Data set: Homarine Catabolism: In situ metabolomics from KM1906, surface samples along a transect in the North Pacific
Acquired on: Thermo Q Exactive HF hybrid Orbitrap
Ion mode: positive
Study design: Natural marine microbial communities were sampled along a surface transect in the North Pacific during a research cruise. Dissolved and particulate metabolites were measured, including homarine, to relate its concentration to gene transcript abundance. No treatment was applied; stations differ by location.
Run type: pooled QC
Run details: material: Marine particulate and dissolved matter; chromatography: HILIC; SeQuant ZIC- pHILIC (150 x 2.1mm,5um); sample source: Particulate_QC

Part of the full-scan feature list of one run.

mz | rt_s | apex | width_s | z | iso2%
226.053 | 725 | 6.3e4 | 43 | - | -
150.027 | 725 | 5.3e4 | 74 | - | -
85.052 | 725 | 4.3e4 | 20 | - | -
219.048 | 725 | 3.2e4 | 20 | - | -
140.997 | 726 | 7.9e4 | 133 | - | -
130.086 | 726 | 4.8e4 | 32 | - | -
227.244 | 726 | 4.7e4 | 28 | - | -
261.108 | 726 | 3.4e4 | 10 | - | -
212.165 | 726 | 3.1e4 | 6 | - | -
197.995 | 726 | 3.1e4 | 17 | - | -
139.050 | 726 | 3.0e4 | 6 | - | -
162.076 | 727 | 2.4e5 | 13 | - | -
113.108 | 727 | 2.2e5 | 181 | - | -
272.970 | 727 | 3.6e4 | 10 | - | -
233.125 | 727 | 3.1e4 | 15 | - | -
336.123 | 727 | 5.9e4 | 14 | - | -
424.264 | 727 | 5.2e4 | 6 | - | -
63.064 | 727 | 4.0e4 | 25 | - | -
501.915 | 727 | 3.3e4 | 24 | - | -
60.058 | 728 | 1.5e5 | 6 | - | -
248.161 | 728 | 5.7e4 | 14 | - | -
278.995 | 728 | 5.5e4 | 62 | - | -
224.037 | 728 | 5.3e4 | 33 | - | -
98.061 | 728 | 3.9e4 | 19 | - | -
145.061 | 728 | 3.4e4 | 21 | - | -
168.079 | 728 | 3.1e4 | 24 | - | -
97.040 | 729 | 6.7e4 | 14 | - | -
207.073 | 729 | 6.2e4 | 60 | - | -
396.395 | 729 | 3.5e4 | 26 | - | -
272.143 | 729 | 3.5e4 | 12 | - | -
84.056 | 729 | 3.3e4 | 24 | - | -
102.092 | 730 | 1.4e5 | 147 | - | -
275.053 | 730 | 4.3e4 | 10 | - | -
190.050 | 731 | 4.2e4 | 60 | - | -
118.123 | 731 | 3.6e4 | 25 | - | -
399.145 | 732 | 4.8e4 | 16 | - | -
179.054 | 732 | 3.2e4 | 18 | - | -
522.204 | 733 | 1.1e5 | 29 | 1 | -
264.090 | 734 | 1.0e5 | 11 | - | -
448.167 | 734 | 4.9e4 | 11 | - | -
